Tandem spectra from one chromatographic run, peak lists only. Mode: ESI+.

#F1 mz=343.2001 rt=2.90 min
81.0723 | 0.05
101.0248 | 0.07
102.0918 | 0.09
123.1165 | 0.14
145.0506 | 0.56
146.0515 | 0.06
202.1084 | 1.00
203.1121 | 0.10
228.1242 | 0.10
331.2164 | 0.05

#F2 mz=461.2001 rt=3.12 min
89.0603 | 0.02
133.0869 | 0.02
285.1330 | 0.02
459.1849 | 0.24
461.2010 | 1.00

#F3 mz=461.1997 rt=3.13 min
459.1836 | 0.41
461.1990 | 1.00

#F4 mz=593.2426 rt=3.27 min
417.1738 | 0.04
590.3229 | 0.04
593.2409 | 1.00

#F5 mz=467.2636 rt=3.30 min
297.1622 | 0.03
299.1416 | 0.05
382.2098 | 0.42
383.2118 | 0.11
465.2348 | 0.03
467.2633 | 1.00

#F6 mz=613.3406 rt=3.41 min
613.1620 | 0.05
613.2406 | 0.06
613.3411 | 1.00

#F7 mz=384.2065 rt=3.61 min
72.0821 | 0.05
143.0988 | 0.02
156.1388 | 0.11
178.1221 | 0.17
183.1506 | 0.32
184.1548 | 0.02
196.1282 | 0.02
202.1064 | 0.02
205.1325 | 1.00
206.1352 | 0.06
246.1590 | 0.02
331.2117 | 0.02
384.2109 | 0.03

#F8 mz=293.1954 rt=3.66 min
72.0815 | 0.39
138.1298 | 0.03
157.0553 | 0.04
171.0679 | 0.04
175.0653 | 0.06
176.0605 | 0.06
189.0796 | 0.06
193.0747 | 0.07
193.1240 | 0.05
194.0856 | 0.09
202.1291 | 0.08
207.0931 | 0.14
211.1335 | 0.06
212.0966 | 0.30
213.1033 | 0.04
220.1338 | 0.03
230.1074 | 1.00
231.1097 | 0.08
248.1186 | 0.86
249.1210 | 0.10
257.1191 | 0.15

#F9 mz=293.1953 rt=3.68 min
72.0821 | 0.34
138.1274 | 0.04
145.0517 | 0.03
156.1387 | 0.04
171.0715 | 0.05
175.0656 | 0.06
189.0801 | 0.05
193.0750 | 0.07
193.1221 | 0.04
194.0819 | 0.05
202.1275 | 0.04
207.0904 | 0.08
211.1274 | 0.04
212.0965 | 0.25
213.1050 | 0.04
230.1072 | 1.00
231.0954 | 0.04
234.1012 | 0.03
239.1088 | 0.05
248.1182 | 0.76
249.1205 | 0.06
257.1183 | 0.12
258.1214 | 0.04

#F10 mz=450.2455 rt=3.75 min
89.0617 | 0.07
133.0884 | 0.04
155.0696 | 0.12
173.0865 | 0.04
177.1141 | 0.06
251.0775 | 0.04
258.1050 | 0.05
425.2277 | 0.04
447.2312 | 0.17
447.7439 | 0.13
448.2450 | 0.07
450.2464 | 1.00

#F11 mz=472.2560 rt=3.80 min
89.0617 | 0.13
102.0903 | 0.05
177.1122 | 0.08
403.1985 | 0.05
469.2485 | 0.13
469.7529 | 0.08
470.2562 | 0.04
472.2587 | 1.00

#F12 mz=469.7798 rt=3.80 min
89.0595 | 0.33
102.0897 | 0.27
133.0858 | 0.48
177.1136 | 1.00

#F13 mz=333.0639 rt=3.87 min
81.0713 | 0.06
92.0513 | 0.04
108.0451 | 0.14
156.0770 | 0.13
202.1123 | 0.05
333.0621 | 1.00

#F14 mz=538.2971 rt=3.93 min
133.0859 | 0.06
535.2369 | 0.05
535.2863 | 0.07
535.7912 | 0.06
536.2451 | 0.08
538.2972 | 1.00

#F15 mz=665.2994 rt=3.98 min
86.0998 | 0.02
129.1020 | 0.03
242.1507 | 0.02
475.2137 | 0.04
476.2254 | 0.02
622.0313 | 0.16
623.0278 | 0.03
663.2812 | 0.02
665.2989 | 1.00

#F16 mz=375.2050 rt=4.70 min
134.0593 | 0.03
135.0658 | 0.05
373.1892 | 0.18
375.2047 | 1.00

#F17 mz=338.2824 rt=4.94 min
116.0710 | 0.05
154.1380 | 0.10
226.1559 | 0.49
227.1547 | 0.05
338.2805 | 1.00

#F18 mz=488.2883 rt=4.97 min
403.2291 | 0.04
446.8670 | 0.04
486.2733 | 0.17
488.2883 | 1.00

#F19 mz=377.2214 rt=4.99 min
84.9615 | 0.02
331.2191 | 0.03
375.2064 | 0.14
377.2226 | 1.00

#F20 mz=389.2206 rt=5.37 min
389.1553 | 0.02
389.2215 | 1.00

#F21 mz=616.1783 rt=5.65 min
413.9777 | 0.01
415.9743 | 0.01
456.0055 | 0.01
477.9897 | 0.01
498.1568 | 0.01
540.0094 | 0.03
543.1406 | 0.01
555.1645 | 0.01
556.1761 | 0.01
557.0611 | 0.01
557.1639 | 0.27
558.0243 | 0.01
558.1669 | 0.10
559.1696 | 0.02
560.1748 | 0.01
614.1813 | 0.08
614.4066 | 0.01
616.1770 | 1.00

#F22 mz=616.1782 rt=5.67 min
455.9913 | 0.01
475.9933 | 0.01
477.9875 | 0.01
498.1521 | 0.01
499.1620 | 0.01
540.0101 | 0.01
543.1407 | 0.01
555.1674 | 0.02
556.1736 | 0.01
557.1654 | 0.33
558.0151 | 0.01
558.1676 | 0.13
559.1691 | 0.03
614.1824 | 0.06
616.1777 | 1.00

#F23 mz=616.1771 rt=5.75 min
437.1914 | 0.01
477.9902 | 0.01
498.1467 | 0.01
540.0062 | 0.01
543.1460 | 0.01
555.1687 | 0.02
556.1713 | 0.01
557.1642 | 0.34
558.0173 | 0.01
558.1672 | 0.12
559.1702 | 0.02
614.1821 | 0.07
616.1777 | 1.00

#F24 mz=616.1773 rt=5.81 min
477.9917 | 0.01
498.1525 | 0.01
499.1513 | 0.01
540.0060 | 0.01
543.1483 | 0.01
555.1671 | 0.03
556.1768 | 0.01
557.1644 | 0.34
558.0172 | 0.01
558.1672 | 0.13
559.1712 | 0.02
572.1539 | 0.01
614.1824 | 0.07
616.1777 | 1.00

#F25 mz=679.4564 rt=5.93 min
521.1418 | 0.04
594.1707 | 0.03
616.1735 | 0.03
656.1735 | 0.03
679.4589 | 1.00

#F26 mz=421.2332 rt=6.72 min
146.9834 | 0.61
203.0445 | 0.08
221.0570 | 0.38
285.1083 | 0.08
321.1450 | 0.65
322.1480 | 0.07
341.1861 | 0.07
351.1801 | 0.07
359.1915 | 0.06
361.1951 | 0.04
365.1992 | 0.07
419.1844 | 1.00
421.2327 | 0.95

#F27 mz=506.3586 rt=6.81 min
86.0973 | 0.12
98.9845 | 0.06
104.1088 | 0.60
125.0017 | 0.31
176.9914 | 0.05
181.0268 | 0.19
184.0742 | 1.00
195.0055 | 0.09
240.1012 | 0.18
283.2659 | 0.09
313.2782 | 0.07
334.3105 | 0.06
365.3069 | 0.36
366.3096 | 0.07
503.3562 | 0.14
504.2717 | 0.09
504.3606 | 0.06
504.7674 | 0.04
506.3593 | 0.54

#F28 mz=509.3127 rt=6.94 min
88.0394 | 0.02
155.0120 | 0.02
184.0767 | 0.02
339.2924 | 0.02
463.2717 | 0.02
507.2980 | 0.21
509.3135 | 1.00

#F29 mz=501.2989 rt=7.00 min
119.0874 | 0.01
120.9668 | 0.05
145.1012 | 0.03
145.9985 | 0.02
164.0089 | 0.01
176.9919 | 0.02
190.9649 | 0.02
195.0048 | 0.09
228.9880 | 0.01
242.1533 | 0.02
341.3069 | 0.32
342.3080 | 0.06
364.9766 | 0.01
381.2990 | 0.06
382.9735 | 0.01
433.1983 | 0.02
443.2527 | 0.09
444.2584 | 0.01
451.2111 | 0.01
461.1685 | 0.02
461.2644 | 1.00
462.2665 | 0.14
477.2298 | 0.04
495.2513 | 0.02
498.3238 | 0.04
499.3255 | 0.04

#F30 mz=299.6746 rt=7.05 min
86.0980 | 0.12
104.1074 | 0.40
112.9923 | 0.27
118.9204 | 0.16
124.9996 | 0.18
131.0023 | 0.20
136.9317 | 0.92
149.0123 | 0.19
154.9418 | 1.00
162.9468 | 0.14
172.9534 | 0.56
178.0534 | 0.08
180.9579 | 0.13
184.0747 | 0.83
190.9638 | 0.83
192.9593 | 0.21
198.9683 | 0.25
210.9705 | 0.37
216.9778 | 0.26
228.9793 | 0.72
240.1038 | 0.10
246.9882 | 0.20
258.0411 | 0.08

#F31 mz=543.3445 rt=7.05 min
86.0972 | 0.04
104.1079 | 0.39
105.1126 | 0.02
146.9827 | 0.16
164.9930 | 0.02
184.0741 | 0.07
240.0985 | 0.01
341.3066 | 0.22
342.3105 | 0.03
443.2534 | 0.03
459.2209 | 0.01
461.2662 | 0.04
477.2294 | 0.08
478.2310 | 0.03
487.2804 | 1.00
488.2829 | 0.16
489.2872 | 0.01
495.2412 | 0.04
496.2473 | 0.01
506.3560 | 0.03
513.8043 | 0.01
514.3121 | 0.01
524.3692 | 0.03
534.2560 | 0.02
535.2527 | 0.01
543.3443 | 0.03

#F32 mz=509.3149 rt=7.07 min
97.0987 | 0.02
140.0675 | 0.03
155.0126 | 0.05
336.3238 | 0.02
367.3222 | 0.16
368.3272 | 0.07
507.3307 | 0.40
509.3158 | 1.00

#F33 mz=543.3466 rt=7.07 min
86.0972 | 0.04
104.1079 | 0.35
105.1113 | 0.02
146.9834 | 0.16
164.9961 | 0.01
184.0743 | 0.09
210.9673 | 0.01
240.1003 | 0.01
341.3061 | 0.19
342.3083 | 0.03
443.2525 | 0.02
461.2602 | 0.04
477.2308 | 0.06
478.2347 | 0.01
487.2804 | 1.00
488.2829 | 0.19
489.2848 | 0.01
495.2368 | 0.04
506.3615 | 0.03
507.3607 | 0.02
513.8088 | 0.02
524.3716 | 0.03
534.2511 | 0.02
543.3478 | 0.03

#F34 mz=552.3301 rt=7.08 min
86.0998 | 0.03
98.9848 | 0.06
104.1063 | 0.07
120.9650 | 0.03
125.0010 | 0.04
155.0129 | 0.06
184.0745 | 1.00
185.0769 | 0.05
207.9978 | 0.08
293.2852 | 0.05
341.3061 | 0.13
342.3123 | 0.10
367.3204 | 0.44
368.3219 | 0.07
380.3160 | 0.07
381.3222 | 0.03
444.2551 | 0.05
461.2581 | 0.05
462.2693 | 0.24
490.2982 | 0.05
491.2529 | 0.03
506.3607 | 0.06
507.3573 | 0.04
522.2634 | 0.03
524.3707 | 0.10
549.2950 | 0.09
550.3781 | 0.04

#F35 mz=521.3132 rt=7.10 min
86.0970 | 0.05
104.1079 | 0.25
125.0004 | 0.05
184.0745 | 1.00
185.0782 | 0.03
258.1111 | 0.03
341.3061 | 0.08
506.3617 | 0.05
521.3162 | 0.02

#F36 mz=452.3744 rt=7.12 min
85.0291 | 0.61
95.0863 | 0.08
144.1056 | 0.12
291.2691 | 0.04
452.3739 | 1.00

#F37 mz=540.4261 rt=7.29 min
81.0729 | 0.02
102.0918 | 0.07
103.0981 | 0.01
104.1089 | 0.03
123.1182 | 0.17
124.1203 | 0.04
128.1092 | 0.01
184.0757 | 0.12
185.0792 | 0.02
283.1881 | 0.01
283.2641 | 0.32
284.1926 | 0.01
284.2702 | 0.06
300.2906 | 0.04
340.3219 | 1.00
341.3252 | 0.30
342.3287 | 0.03
355.3209 | 0.03
356.3229 | 0.01
366.3384 | 0.05
367.3428 | 0.01
479.2509 | 0.01
484.2526 | 0.01
538.3859 | 0.02
540.4257 | 0.28

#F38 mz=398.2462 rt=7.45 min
86.0990 | 0.02
184.0750 | 0.02
319.1945 | 0.02
337.2056 | 0.02
396.2272 | 0.02
398.2463 | 1.00

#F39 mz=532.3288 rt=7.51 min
102.0922 | 0.20
222.0403 | 0.04
311.2954 | 1.00
312.2990 | 0.24
313.3003 | 0.03
341.3049 | 0.03
408.3424 | 0.09
532.3296 | 0.36

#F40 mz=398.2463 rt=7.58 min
81.0688 | 0.03
175.0141 | 0.05
231.0832 | 0.04
311.2955 | 0.41
312.2979 | 0.05
337.2073 | 0.06
396.2298 | 0.03
398.2454 | 1.00

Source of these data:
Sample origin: Mus musculus
Acquired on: impact
Preparation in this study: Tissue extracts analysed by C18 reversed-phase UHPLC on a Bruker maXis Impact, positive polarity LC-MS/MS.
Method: C18 RP-UHPLC positive maXis Impact
Material: vagina
Treatment: Trichomonas colonization
MassIVE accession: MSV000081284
